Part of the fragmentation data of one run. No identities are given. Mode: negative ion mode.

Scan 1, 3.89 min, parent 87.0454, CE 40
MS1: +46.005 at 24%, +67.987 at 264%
[79.5200 73];[87.0455 999]

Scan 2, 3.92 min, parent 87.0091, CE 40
[52.1508 168];[52.2447 207];[53.2603 171];[59.4514 171];[78.6385 215];[87.0088 999]

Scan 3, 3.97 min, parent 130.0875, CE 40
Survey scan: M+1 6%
[88.0409 18];[130.0875 999]

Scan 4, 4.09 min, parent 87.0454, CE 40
[87.0091 867];[87.0454 999]

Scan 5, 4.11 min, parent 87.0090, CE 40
[59.0946 202];[69.9297 193];[72.2376 185];[83.6089 185];[87.0091 999]

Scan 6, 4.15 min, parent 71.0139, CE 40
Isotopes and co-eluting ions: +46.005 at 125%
[51.8035 49];[71.0140 999]

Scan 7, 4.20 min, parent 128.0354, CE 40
[82.0303 35];[128.0356 999]

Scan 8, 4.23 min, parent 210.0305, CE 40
[61.9883 999]

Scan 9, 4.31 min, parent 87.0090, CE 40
[86.0672 189];[87.0091 999];[87.0203 198];[87.0456 573]

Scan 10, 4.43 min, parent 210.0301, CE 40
[61.9883 999]

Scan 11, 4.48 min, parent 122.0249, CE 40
[51.9173 207];[61.9882 999];[94.0301 325];[122.0248 706]

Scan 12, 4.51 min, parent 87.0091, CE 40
[55.2979 170];[56.0062 200];[57.6065 196];[70.7250 202];[87.0092 999]

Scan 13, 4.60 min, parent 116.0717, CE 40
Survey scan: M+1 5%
[73.0297 46];[116.0719 999]

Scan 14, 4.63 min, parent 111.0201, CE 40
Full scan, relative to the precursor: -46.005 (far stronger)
[71.0662 89];[111.0202 999]

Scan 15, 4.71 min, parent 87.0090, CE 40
[50.0176 224];[78.0173 246];[87.0092 999]

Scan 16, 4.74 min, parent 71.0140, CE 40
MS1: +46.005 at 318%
[70.5613 68];[71.0140 999]

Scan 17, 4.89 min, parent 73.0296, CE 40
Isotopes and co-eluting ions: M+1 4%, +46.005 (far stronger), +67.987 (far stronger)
[65.4676 999]

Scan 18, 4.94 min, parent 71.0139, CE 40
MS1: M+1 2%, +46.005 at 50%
[70.3565 31];[71.0140 999]

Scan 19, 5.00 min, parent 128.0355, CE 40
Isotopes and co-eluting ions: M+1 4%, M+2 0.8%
[82.0300 33];[128.0356 999]

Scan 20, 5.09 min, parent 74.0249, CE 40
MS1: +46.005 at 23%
[50.1623 50];[50.8275 46];[52.5349 56];[60.8903 62];[67.6364 52];[74.0249 999]

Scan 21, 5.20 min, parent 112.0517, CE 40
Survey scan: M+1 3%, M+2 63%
[68.9958 61];[112.0518 999]

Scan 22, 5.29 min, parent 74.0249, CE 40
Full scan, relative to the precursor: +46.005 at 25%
[57.4810 64];[74.0250 999]

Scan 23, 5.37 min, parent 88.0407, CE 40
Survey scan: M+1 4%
[72.4943 10];[88.0407 999]

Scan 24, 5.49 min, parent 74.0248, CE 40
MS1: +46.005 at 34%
[54.2443 50];[56.8995 48];[59.4279 50];[64.1782 49];[74.0249 999]

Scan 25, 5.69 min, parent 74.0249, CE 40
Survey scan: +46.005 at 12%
[53.6316 54];[60.3874 54];[74.0250 999]

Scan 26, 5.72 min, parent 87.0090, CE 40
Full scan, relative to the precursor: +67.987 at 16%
[55.2316 252];[55.5361 273];[68.3649 254];[87.0090 999]

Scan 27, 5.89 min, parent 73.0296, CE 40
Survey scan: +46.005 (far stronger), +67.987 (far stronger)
[59.0861 999]

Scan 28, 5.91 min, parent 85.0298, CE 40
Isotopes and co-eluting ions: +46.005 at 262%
[68.1174 999]

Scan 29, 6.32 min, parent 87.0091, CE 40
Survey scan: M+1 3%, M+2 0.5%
[56.5387 79];[59.9145 89];[80.7083 88];[87.0090 999]

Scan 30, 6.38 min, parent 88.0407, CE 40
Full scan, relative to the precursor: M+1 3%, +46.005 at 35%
[75.6476 13];[88.0407 999]

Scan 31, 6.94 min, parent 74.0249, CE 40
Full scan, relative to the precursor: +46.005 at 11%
[56.1984 78];[74.0249 999]

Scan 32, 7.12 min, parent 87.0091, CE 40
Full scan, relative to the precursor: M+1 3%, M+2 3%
[59.0555 207];[61.6075 157];[63.2928 164];[87.0091 999]

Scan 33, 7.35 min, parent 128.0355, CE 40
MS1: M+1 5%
[107.1012 12];[128.0355 999]

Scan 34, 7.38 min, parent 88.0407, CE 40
[54.4568 58];[65.6059 58];[86.0622 81];[88.0407 999]

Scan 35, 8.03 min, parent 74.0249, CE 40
[50.7517 23];[57.6033 24];[74.0249 999]

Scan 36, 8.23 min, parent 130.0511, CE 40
[88.0408 999]

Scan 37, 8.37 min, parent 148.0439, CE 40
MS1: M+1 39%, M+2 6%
[59.0137 999];[64.9788 278];[71.0139 640];[73.9985 253];[75.0088 331];[75.8988 266];[89.0250 297];[100.0404 434];[103.9568 702];[118.8806 282];[120.0673 359];[148.0436 561]

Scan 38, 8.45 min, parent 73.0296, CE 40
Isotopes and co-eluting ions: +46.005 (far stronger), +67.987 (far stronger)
[55.0907 32];[73.0297 999]

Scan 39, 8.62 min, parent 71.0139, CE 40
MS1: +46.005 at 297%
[56.7955 68];[71.0139 999]

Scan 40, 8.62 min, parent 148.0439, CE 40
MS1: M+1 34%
[70.0301 758];[74.0251 755];[75.0091 583];[76.0291 552];[89.0249 999];[100.0405 749];[103.9568 621]

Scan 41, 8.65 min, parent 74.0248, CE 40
[58.6088 27];[60.1240 24];[74.0250 999]

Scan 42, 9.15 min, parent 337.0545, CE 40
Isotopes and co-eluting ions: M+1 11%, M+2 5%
[59.0138 999];[141.0173 57];[156.9912 37]

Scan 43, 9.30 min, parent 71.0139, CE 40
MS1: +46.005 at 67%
[52.6519 47];[71.0140 999]

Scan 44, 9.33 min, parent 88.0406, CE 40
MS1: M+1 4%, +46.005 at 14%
[59.0136 19];[88.0407 999]

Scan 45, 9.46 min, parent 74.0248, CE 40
[74.0250 999]

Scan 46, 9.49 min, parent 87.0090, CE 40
[50.1189 105];[61.5457 112];[64.4591 113];[65.9301 120];[69.2807 121];[78.8365 154];[87.0090 999]

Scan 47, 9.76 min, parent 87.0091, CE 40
[59.3133 207];[66.4314 198];[67.7345 217];[80.9272 212];[87.0091 999]

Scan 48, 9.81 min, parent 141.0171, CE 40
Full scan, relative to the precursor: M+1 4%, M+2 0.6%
[59.0137 999]

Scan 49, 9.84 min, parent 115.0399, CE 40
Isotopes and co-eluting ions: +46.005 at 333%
[71.0503 999];[115.0403 590]

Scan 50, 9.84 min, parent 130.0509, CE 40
[88.0407 999];[130.0509 55]

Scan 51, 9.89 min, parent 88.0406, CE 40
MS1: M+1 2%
[88.0407 999]

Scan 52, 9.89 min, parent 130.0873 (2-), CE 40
[63.8959 16];[81.3179 21];[88.0407 386];[88.4255 17];[108.9508 17];[125.3115 21];[130.0875 999];[144.0480 21];[200.0013 17]

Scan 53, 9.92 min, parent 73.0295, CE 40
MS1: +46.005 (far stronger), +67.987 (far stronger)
[65.4342 41];[73.0297 999]

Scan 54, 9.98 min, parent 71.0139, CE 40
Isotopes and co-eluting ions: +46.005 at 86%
[71.0141 999]

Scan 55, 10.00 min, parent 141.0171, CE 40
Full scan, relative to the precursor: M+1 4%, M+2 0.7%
[59.0137 999]

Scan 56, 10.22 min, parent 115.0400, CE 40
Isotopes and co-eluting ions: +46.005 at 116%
[71.0504 999];[115.0403 549]

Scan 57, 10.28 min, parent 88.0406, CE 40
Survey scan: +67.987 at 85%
[59.0136 19];[88.0407 999]

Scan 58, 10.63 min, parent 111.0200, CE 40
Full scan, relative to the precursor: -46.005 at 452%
[50.1461 119];[53.6402 117];[55.8044 120];[62.8368 127];[66.0501 127];[68.7753 139];[111.0202 999]

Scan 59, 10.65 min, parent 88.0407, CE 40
[66.9158 6];[88.0407 999]

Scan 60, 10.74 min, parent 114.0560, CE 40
[114.0193 42];[114.0562 999]

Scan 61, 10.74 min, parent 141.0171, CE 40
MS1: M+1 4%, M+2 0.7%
[59.0137 999]

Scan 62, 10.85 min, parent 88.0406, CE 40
[53.9328 6];[88.0408 999]

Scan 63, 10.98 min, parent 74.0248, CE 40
[74.0250 999]

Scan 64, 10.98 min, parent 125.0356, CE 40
[56.2319 461];[59.0137 997];[59.8358 397];[64.7667 489];[66.3002 439];[71.5995 493];[73.2009 473];[74.6498 462];[75.1456 503];[79.2660 540];[96.5308 526];[125.0357 999]

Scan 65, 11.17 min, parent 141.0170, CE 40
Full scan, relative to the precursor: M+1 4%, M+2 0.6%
[59.0138 999]

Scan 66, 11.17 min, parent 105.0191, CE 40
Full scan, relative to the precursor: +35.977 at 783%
[62.0610 813];[63.9591 885];[66.0899 923];[105.0197 999]

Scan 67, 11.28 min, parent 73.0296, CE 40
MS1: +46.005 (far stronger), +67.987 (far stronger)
[73.0297 999]

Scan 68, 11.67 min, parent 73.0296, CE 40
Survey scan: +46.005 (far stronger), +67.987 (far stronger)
[51.4724 20];[73.0297 999]

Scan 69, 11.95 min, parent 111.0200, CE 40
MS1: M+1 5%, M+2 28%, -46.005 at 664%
[54.4004 64];[64.4942 83];[72.2416 78];[78.9595 91];[111.0201 999]

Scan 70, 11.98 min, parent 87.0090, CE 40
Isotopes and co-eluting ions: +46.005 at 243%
[51.6283 134];[56.0811 160];[58.3493 146];[59.2805 154];[63.2346 151];[65.1097 152];[87.0090 999]

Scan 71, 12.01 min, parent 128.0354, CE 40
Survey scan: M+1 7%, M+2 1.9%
[127.8977 60];[128.0105 58];[128.0355 999];[128.0726 17]

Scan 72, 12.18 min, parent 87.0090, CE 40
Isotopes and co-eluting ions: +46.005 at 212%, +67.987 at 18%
[87.0091 999];[87.0452 208]

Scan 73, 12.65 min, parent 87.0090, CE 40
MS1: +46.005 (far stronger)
[51.7629 121];[53.7960 136];[54.4548 166];[61.8839 161];[63.1125 190];[77.1715 183];[87.0089 999]

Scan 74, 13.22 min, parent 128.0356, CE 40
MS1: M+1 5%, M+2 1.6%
[127.8977 66];[128.0103 22];[128.0355 999];[128.0719 27]

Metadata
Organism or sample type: Mus musculus
Mass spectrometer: Thermo Q Exactive Plus Orbitrap
Preparation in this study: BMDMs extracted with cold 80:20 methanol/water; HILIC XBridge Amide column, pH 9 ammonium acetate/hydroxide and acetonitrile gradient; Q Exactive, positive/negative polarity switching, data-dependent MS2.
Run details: material: bone marrow-derived macrophages; treatment: untreated; genotype: ApoE knockout; chromatography: HILIC; XBridge Amide (100 x 4.6mm, 3.5um)
Data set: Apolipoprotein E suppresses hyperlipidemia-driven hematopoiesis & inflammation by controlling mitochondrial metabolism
